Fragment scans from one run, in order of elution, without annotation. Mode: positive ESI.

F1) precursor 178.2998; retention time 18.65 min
56.9401 19
67.0368 18
71.0474 18
121.0886 24
132.0319 16
134.0964 100
149.1198 30

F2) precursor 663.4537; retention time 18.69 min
90.9633 5
137.0687 5
199.0549 5
226.9515 5
251.0466 6
279.3163 5
327.0782 73
361.9508 5
383.1407 29
439.2036 27
495.2660 100
551.3291 38
594.9588 5
607.3912 66
663.4539 53

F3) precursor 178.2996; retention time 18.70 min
134.0964 100
149.1200 39

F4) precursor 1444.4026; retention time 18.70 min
126.8993 44
132.1226 42
165.0886 53
167.9708 47
177.8583 52
296.8094 58
332.7382 66
355.0698 68
372.1529 60
416.4810 62
967.0311 62
1325.4479 100
1366.3782 66

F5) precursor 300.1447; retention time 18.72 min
78.9617 4
93.0573 5
106.0651 26
135.9619 5
148.0782 20
183.9106 5
272.7439 4
300.1449 100

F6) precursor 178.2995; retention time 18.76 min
65.9030 14
68.0405 15
73.0663 17
85.0467 15
121.0610 18
121.0887 33
134.0964 100
137.9544 15
141.0019 15
163.1360 21

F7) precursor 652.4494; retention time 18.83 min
169.0259 12
224.1401 10
255.2404 11
311.2776 10
315.7066 9
323.1862 9
327.0785 24
362.8905 10
370.9546 11
467.2349 23
537.3132 100
607.3917 70

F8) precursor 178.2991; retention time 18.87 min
66.0307 26
82.8688 27
134.0964 100
135.1043 27
149.1198 41
161.9507 24

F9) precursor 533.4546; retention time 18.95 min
72.9647 5
93.9242 4
93.9964 5
152.1492 5
194.1783 5
387.9215 4
503.2359 5
522.8244 5
533.4547 100

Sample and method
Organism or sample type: Escherichia coli
Instrument: Orbitrap Fusion Lumos
Preparation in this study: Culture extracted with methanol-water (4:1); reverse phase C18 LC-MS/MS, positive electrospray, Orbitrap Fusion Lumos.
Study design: Escherichia coli BL21(DE3) expressing a Bifidobacterium bile salt hydrolase is grown overnight with bile acids. Two sets were tested: unconjugated cholic and deoxycholic acid (CD) and conjugated taurocholic and glycocholic acid (TG). Untreated cultures and medium-only controls are included.
This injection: bile acid set: conjugated (TG); treatment: taurocholic acid and glycocholic acid; extract: methanol-water (4:1); method: C18 reverse phase, positive ESI, Orbitrap Fusion Lumos; material: bacterial culture; genotype: expressing Bifidobacterium bile salt hydrolase; strain: BL21(DE3)
Study: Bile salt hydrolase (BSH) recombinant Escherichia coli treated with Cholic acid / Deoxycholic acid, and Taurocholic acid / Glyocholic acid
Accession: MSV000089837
